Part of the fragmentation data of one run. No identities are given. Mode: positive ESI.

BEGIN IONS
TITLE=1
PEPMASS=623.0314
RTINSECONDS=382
540.0063 100
623.0309 71
477.9888 37
558.0187 32
475.9908 21
347.2558 19
455.9893 18
393.9724 17
413.9751 16
415.9746 15
END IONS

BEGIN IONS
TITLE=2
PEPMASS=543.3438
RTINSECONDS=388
487.2772 100
104.1080 34
341.3046 12
146.9823 10
488.2826 9
485.2602 5
184.0729 5
443.2541 2
END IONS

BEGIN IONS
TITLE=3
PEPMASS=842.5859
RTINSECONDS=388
546.3521 100
487.2779 81
104.1081 36
547.3524 27
488.2818 23
146.9827 5
548.3513 5
485.2722 4
341.3098 4
105.1114 3
END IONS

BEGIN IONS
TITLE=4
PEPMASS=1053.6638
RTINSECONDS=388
546.3516 100
547.3561 29
487.2773 27
104.1071 16
548.3600 7
488.2826 7
524.3670 6
184.0728 6
525.3729 6
526.3782 4
END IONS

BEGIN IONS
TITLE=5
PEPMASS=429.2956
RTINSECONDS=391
429.2998 100
353.1905 15
171.1129 14
411.3183 13
159.1189 13
184.0719 11
339.2729 11
199.1503 11
119.0740 10
227.1798 10
END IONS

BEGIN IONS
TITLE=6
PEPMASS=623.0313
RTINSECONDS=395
540.0078 100
623.0329 84
477.9883 35
558.0152 27
475.9879 25
455.9884 23
393.9660 23
415.9782 19
331.9554 15
351.9584 12
END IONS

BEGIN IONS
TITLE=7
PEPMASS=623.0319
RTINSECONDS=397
540.0054 100
623.0338 86
477.9875 43
558.0167 32
393.9702 25
455.9863 24
475.9897 23
413.9776 19
331.9492 18
415.9749 18
END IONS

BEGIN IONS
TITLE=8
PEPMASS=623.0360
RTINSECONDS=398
540.0076 100
623.0312 84
477.9897 42
558.0184 36
393.9697 22
475.9881 20
455.9900 19
331.9552 14
413.9814 11
541.0219 11
END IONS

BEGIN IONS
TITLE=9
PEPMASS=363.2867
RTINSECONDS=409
363.2880 100
139.0715 42
126.0665 24
307.2372 19
124.0545 18
201.1358 16
263.1752 16
98.0389 15
267.2100 15
133.1025 14
END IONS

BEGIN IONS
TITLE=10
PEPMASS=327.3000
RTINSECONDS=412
240.2696 100
327.3001 43
241.2707 16
266.2818 12
266.2432 10
153.0726 7
283.2713 5
171.0121 5
303.1813 5
95.0844 4
END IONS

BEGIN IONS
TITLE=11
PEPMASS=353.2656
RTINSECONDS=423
184.0740 100
264.2663 25
124.9991 17
353.2645 16
265.2675 12
117.0681 11
185.0703 9
95.0844 8
130.9964 8
186.0692 8
END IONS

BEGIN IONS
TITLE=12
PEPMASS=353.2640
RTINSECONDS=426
184.0741 100
353.2642 76
264.2717 39
331.2124 20
125.0002 19
265.2683 12
133.0695 11
185.0754 11
313.2099 11
331.1842 9
END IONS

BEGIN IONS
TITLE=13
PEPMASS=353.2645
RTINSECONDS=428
353.2671 100
184.0732 19
331.2130 9
223.0231 7
264.2711 6
313.2059 6
314.2072 6
119.0014 6
149.0178 5
167.0186 5
END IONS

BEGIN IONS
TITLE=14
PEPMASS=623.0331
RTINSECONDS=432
540.0074 100
623.0318 91
477.9899 36
558.0136 34
475.9904 24
393.9627 22
455.9837 20
413.9782 16
415.9664 11
541.0132 11
END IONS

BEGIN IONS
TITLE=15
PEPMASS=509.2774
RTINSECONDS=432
509.2777 100
184.0715 67
104.1085 12
453.2061 10
258.1096 7
163.0191 7
341.3073 7
124.9994 6
220.1109 5
181.1083 5
END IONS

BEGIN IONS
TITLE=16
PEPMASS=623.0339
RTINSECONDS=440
623.0328 100
540.0068 94
477.9895 36
558.0146 30
393.9704 29
476.0012 24
415.9696 19
541.0099 17
455.9847 16
413.9732 16
END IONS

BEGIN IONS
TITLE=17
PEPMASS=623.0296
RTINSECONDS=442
623.0330 100
540.0042 99
477.9850 37
558.0158 36
393.9683 31
475.9896 24
415.9711 21
455.9907 17
541.0110 14
331.9559 12
END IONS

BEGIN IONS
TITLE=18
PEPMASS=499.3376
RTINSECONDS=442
184.0722 100
499.3383 64
104.1099 18
464.2871 9
185.0759 7
184.0442 6
321.2541 6
496.3322 6
124.9990 5
161.1381 5
END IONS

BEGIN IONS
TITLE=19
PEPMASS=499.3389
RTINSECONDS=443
184.0754 100
185.0765 14
104.1043 12
497.3301 8
124.9999 7
215.1858 6
496.3354 6
186.0743 5
464.2755 5
189.1322 5
END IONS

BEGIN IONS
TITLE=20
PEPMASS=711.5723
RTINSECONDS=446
367.2805 100
368.2840 27
184.0761 26
367.2153 9
185.0828 6
351.2313 6
369.2869 5
351.2002 5
301.2195 4
247.1683 4
END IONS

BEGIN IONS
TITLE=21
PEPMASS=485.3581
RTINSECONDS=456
485.3584 100
413.2690 3
470.3021 3
184.0702 2
483.3050 1
185.0847 1
483.3466 1
109.0929 1
228.2345 1
412.2933 1
END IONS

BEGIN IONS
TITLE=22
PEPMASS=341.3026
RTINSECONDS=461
341.3045 100
285.2717 24
95.0859 17
109.1058 15
267.2702 10
96.0929 10
139.1102 10
97.0411 7
97.0969 6
131.0553 6
END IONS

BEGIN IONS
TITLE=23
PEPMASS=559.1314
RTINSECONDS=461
559.1340 100
359.2473 20
223.0527 18
341.2366 13
378.2804 12
415.2777 9
225.0401 9
557.4136 9
341.3011 8
359.2141 7
END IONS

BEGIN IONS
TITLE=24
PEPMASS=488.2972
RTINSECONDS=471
488.2990 100
486.2782 18
413.2617 13
485.3672 10
340.3135 9
421.2397 7
485.3331 6
421.1917 6
471.2838 6
486.3692 5
END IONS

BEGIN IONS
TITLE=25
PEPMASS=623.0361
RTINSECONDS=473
623.0352 100
540.0049 95
477.9911 43
475.9928 31
558.0175 28
455.9850 21
393.9689 21
415.9730 17
331.9535 16
413.9825 16
END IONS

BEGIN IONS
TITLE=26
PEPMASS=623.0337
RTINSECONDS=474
540.0034 100
623.0312 92
477.9903 38
558.0200 37
475.9920 32
455.9898 24
393.9657 24
413.9816 19
540.9994 16
415.9744 15
END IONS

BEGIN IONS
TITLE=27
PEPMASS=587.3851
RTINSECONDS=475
199.0216 100
217.0333 25
587.3851 18
162.9939 11
200.0276 11
181.0091 7
157.0090 6
163.1449 4
339.2790 4
201.0334 3
END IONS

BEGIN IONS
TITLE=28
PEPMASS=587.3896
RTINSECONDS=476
199.0210 100
217.0282 36
181.0091 13
217.0044 11
135.0029 11
162.9985 10
184.0724 9
157.0124 7
459.2426 7
135.1135 7
END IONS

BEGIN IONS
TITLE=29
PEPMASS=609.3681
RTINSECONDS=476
609.3733 100
200.9532 14
336.9238 6
121.0980 5
494.2765 5
591.3127 4
253.2805 4
301.1425 4
123.0746 4
284.2639 4
END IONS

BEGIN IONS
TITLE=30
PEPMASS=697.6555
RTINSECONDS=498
360.3243 100
184.0731 77
361.3279 27
262.2538 19
263.2578 9
360.2383 8
226.9543 5
494.2722 4
146.9846 3
250.2553 3
END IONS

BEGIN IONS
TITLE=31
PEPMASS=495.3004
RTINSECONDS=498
495.2986 100
184.0709 68
104.1015 7
226.9628 6
158.9660 5
382.3780 5
336.3587 4
310.9131 4
138.9062 3
135.0086 3
END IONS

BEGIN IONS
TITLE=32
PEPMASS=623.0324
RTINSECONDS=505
540.0048 100
623.0370 96
393.9662 39
558.0159 36
477.9875 35
331.9530 23
475.9971 21
455.9933 19
415.9753 18
245.9361 17
END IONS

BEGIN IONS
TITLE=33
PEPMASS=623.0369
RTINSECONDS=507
623.0292 100
540.0047 83
558.0181 34
477.9913 22
393.9709 22
415.9786 20
455.9844 20
331.9553 13
413.9769 13
475.9937 13
END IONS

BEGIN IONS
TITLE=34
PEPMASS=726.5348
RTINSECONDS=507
470.2869 100
184.0735 84
726.5359 71
471.2884 30
164.0092 19
146.9798 13
683.5021 11
542.4993 11
226.9515 11
544.5052 9
END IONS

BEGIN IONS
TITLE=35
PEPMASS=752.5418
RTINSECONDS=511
470.2892 100
752.5413 75
184.0745 38
471.2822 32
570.5189 31
694.5280 29
146.9840 19
164.0064 16
226.9478 12
695.4872 12
END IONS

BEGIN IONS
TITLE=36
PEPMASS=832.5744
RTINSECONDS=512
184.0727 100
146.9822 20
649.5202 15
650.5164 12
773.4934 9
185.0728 8
226.9455 7
135.0027 6
648.4739 6
647.4943 6
END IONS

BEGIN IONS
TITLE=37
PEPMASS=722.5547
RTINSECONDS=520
722.5538 100
184.0730 11
542.4839 2
666.4814 1
185.0761 1
244.9772 1
578.5049 1
683.4838 1
542.4171 1
539.5250 1
END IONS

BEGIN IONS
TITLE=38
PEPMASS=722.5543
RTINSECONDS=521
722.5527 100
184.0728 13
542.4927 4
666.4757 2
540.4705 1
578.5222 1
146.9786 1
203.0524 1
185.0768 1
561.4706 1
END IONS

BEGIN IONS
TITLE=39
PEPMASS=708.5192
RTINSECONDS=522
184.0735 100
454.2943 67
708.5197 34
185.0771 22
528.4633 21
529.4764 19
652.4625 15
200.9514 15
455.2929 12
456.2979 11
END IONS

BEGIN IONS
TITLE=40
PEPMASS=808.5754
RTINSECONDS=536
184.0727 100
146.9805 22
808.5851 11
200.9548 10
625.4805 9
603.5269 8
749.5113 7
749.4795 7
626.4952 6
185.0804 6
END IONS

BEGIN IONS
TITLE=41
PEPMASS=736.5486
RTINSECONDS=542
454.2922 100
736.5518 69
184.0734 34
455.2978 20
226.9510 8
454.2060 7
456.2996 6
477.2771 6
455.2082 5
200.9512 5
END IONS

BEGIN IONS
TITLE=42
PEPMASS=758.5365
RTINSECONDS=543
184.0741 100
476.2750 33
758.5306 20
477.2799 12
226.9517 7
185.0777 7
216.9179 5
218.9139 3
184.0261 3
352.8891 2
END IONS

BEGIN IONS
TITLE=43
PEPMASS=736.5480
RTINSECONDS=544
454.2910 100
736.5485 85
184.0728 31
455.2956 30
200.9538 13
226.9518 8
456.3038 6
216.9265 5
135.0048 4
158.9632 4
END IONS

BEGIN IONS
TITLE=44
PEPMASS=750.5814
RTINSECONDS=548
750.5801 100
216.9225 27
226.9531 25
218.9170 13
158.9680 12
748.5362 9
185.0720 7
584.4947 7
410.8490 6
570.5132 6
END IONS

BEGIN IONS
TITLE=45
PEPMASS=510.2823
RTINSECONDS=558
510.2781 100
469.3734 10
283.2567 8
256.2655 7
255.2039 6
508.5748 6
250.9242 6
205.0665 5
204.8749 5
266.0606 5
END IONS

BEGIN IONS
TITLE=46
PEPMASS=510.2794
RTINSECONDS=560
510.2782 100
508.5948 13
469.3513 10
283.2574 10
508.2510 8
469.3803 7
287.1706 7
508.2104 6
508.4663 6
271.2445 5
END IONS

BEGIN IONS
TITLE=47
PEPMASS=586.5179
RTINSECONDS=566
586.5135 100
226.9533 17
200.9509 15
216.9235 8
474.3275 7
158.9707 6
190.9216 6
583.5253 5
583.4706 5
343.2654 5
END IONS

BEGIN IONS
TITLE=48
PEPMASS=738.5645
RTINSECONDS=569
454.2924 100
738.5693 70
455.3006 27
454.2440 16
270.9653 15
226.9422 14
421.2255 12
216.9225 10
135.0044 10
200.9604 8
END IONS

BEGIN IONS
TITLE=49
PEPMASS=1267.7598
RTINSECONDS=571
1199.7809 100
1200.7854 84
1201.7863 40
1200.6746 15
1199.5875 14
1202.8032 14
1201.6744 8
1198.8073 7
1200.5403 6
1200.6078 5
END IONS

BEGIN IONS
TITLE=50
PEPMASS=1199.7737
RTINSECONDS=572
1199.7782 100
1197.7662 5
921.6000 2
1197.6713 1
226.9490 1
564.2283 1
219.1812 1
729.2570 1
END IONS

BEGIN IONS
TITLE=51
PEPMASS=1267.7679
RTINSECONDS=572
1199.7745 100
1200.7856 61
1201.7959 27
1200.6858 19
1201.7368 17
1202.7594 10
352.8914 6
1199.5121 5
1267.7496 5
1198.7416 5
END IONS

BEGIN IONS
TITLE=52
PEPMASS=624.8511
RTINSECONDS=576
622.0289 100
226.9534 33
216.9245 31
158.9664 29
540.0040 26
623.0325 25
510.2798 18
218.9218 11
476.0007 7
621.8460 7
END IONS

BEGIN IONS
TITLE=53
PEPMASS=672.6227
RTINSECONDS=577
672.6243 100
200.9552 16
216.9256 14
601.5370 13
218.9134 11
387.2457 7
251.1665 6
336.9214 6
176.0668 6
323.1744 5
END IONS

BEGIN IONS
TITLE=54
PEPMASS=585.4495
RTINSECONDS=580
585.4464 100
529.3934 18
216.9240 8
244.9764 7
175.0766 6
529.3112 6
134.9765 5
529.3416 5
200.9620 5
134.9946 4
END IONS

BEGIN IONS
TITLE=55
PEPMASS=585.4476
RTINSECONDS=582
585.4522 100
135.0059 12
216.9265 10
200.9480 9
244.9794 9
226.9548 8
583.4656 7
158.9706 7
188.0280 7
529.3936 7
END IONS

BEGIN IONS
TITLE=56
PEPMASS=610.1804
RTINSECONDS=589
355.0676 100
239.0945 82
299.0610 58
167.0554 56
200.9535 44
285.0021 37
356.0668 30
418.9974 30
357.0628 21
303.0179 20
END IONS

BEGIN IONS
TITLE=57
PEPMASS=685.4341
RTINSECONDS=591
685.4308 100
216.9230 1
END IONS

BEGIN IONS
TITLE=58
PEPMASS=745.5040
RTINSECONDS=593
685.4282 100
686.4354 64
200.9496 34
226.9527 19
685.3414 17
687.4405 11
218.9292 10
673.5736 9
270.9777 9
404.9124 9
END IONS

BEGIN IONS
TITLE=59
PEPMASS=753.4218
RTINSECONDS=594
685.4363 100
686.4326 46
687.4301 17
226.9538 12
216.9241 6
495.2587 4
607.3682 4
421.2313 3
688.4446 3
551.3250 3
END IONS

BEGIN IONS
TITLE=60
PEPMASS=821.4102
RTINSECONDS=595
685.4327 100
686.4350 53
687.4373 13
226.9481 7
216.9238 6
687.3941 5
421.2315 4
685.2541 4
158.1553 3
688.4384 3
END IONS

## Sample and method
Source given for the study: animalia
Instrument: maXis
Preparation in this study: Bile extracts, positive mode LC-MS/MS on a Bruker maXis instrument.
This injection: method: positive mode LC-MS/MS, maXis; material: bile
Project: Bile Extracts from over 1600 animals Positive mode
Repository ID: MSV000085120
